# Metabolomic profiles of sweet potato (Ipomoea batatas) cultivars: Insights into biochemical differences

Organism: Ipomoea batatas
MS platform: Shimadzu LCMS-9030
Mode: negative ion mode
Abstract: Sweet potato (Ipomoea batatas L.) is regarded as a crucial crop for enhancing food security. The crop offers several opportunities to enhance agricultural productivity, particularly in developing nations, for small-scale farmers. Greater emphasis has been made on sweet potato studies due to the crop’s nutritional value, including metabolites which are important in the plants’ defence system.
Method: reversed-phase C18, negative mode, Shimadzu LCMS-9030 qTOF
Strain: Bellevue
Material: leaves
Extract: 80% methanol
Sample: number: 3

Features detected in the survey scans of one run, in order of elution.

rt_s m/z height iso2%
243 307.0857 1.1e3 -
243 432.1425 1.1e3 -
243 333.1388 1.1e3 -
243 843.2708 9.6e2 -
243 561.1262 3.1e3 -
243 513.2032 2.4e3 -
243 495.1518 2.0e3 -
243 519.1420 1.7e3 -
243 633.2209 1.4e3 -
243 598.2248 1.2e3 -
243 431.1585 1.1e3 -
243 473.2050 9.8e2 -
244 477.2349 2.3e3 -
244 659.2605 1.9e3 -
244 415.1984 1.4e3 -
244 595.2048 1.3e3 -
244 587.2355 1.2e3 -
244 331.1227 1.1e3 -
244 959.3221 1.0e3 -
244 565.2311 1.7e3 -
244 599.2021 1.7e3 -
244 678.2914 1.5e3 -
244 699.2913 9.1e2 -
244 430.1557 3.8e3 -
244 515.2558 2.7e3 -
244 609.2208 1.8e3 -
244 695.1995 1.6e3 -
244 501.1343 1.4e3 -
244 741.2415 1.4e3 -
244 471.1313 1.3e3 -
244 683.2296 1.1e3 -
244 515.5918 9.7e2 -
244 641.2428 9.3e2 -
244 469.1702 2.6e3 -
244 803.2246 1.5e3 -
244 229.1448 1.3e3 -
244 383.1356 1.3e3 -
244 413.1132 1.2e3 -
244 537.2071 1.1e3 -
244 562.1305 1.0e3 -
244 548.2375 9.1e2 -
244 516.2485 2.8e3 -
244 551.2694 2.7e3 -
244 661.1578 2.4e3 -
244 701.2473 1.5e3 -
244 613.1978 1.3e3 -
244 431.1929 1.2e3 -
244 741.2497 1.2e3 -
244 592.2599 1.2e3 -
244 515.3495 1.1e3 -
244 457.2088 1.0e3 -
245 469.2213 3.4e3 48
245 435.1305 2.3e3 -
245 707.2000 1.9e3 -
245 437.1460 1.8e3 -
245 681.3155 1.8e3 -
245 515.3409 1.5e3 -
245 481.2565 1.5e3 -
245 550.2484 1.4e3 -
245 509.2047 1.1e3 -
245 679.2976 1.1e3 -
245 545.2619 2.1e3 -
245 697.2160 1.3e3 -
245 945.2518 1.3e3 -
245 496.1950 1.1e3 -
245 611.1165 1.0e3 -
245 652.2163 1.0e3 -
245 639.2671 9.4e2 -
245 417.2138 2.7e3 -
245 287.0960 2.3e3 -
245 623.1442 2.2e3 -
245 515.2296 1.5e3 -
245 581.2233 1.4e3 -
245 457.1152 1.3e3 -
245 521.2000 1.2e3 -
245 543.1526 1.1e3 -
245 664.1982 1.0e3 -
245 705.1489 9.3e2 -
245 845.3840 2.2e3 -
245 545.1313 1.2e3 -
245 915.2959 1.1e3 -
245 367.1407 1.1e3 -
245 451.0902 1.1e3 -
245 541.2397 9.7e2 -
245 465.1989 9.6e2 -
246 635.2361 3.8e3 -
246 555.2097 2.2e3 -
246 869.3421 1.1e3 -
246 575.2518 1.1e3 -
246 639.2124 1.0e3 -
246 625.2421 1.3e3 -
246 414.1497 1.2e3 -
246 662.1616 1.0e3 -
246 913.3660 1.0e3 -
246 857.2904 9.6e2 -
246 591.2594 3.5e3 -
246 965.2687 1.3e3 -
246 917.4048 9.1e2 -
246 663.1947 3.4e3 -
246 593.2800 3.2e3 -
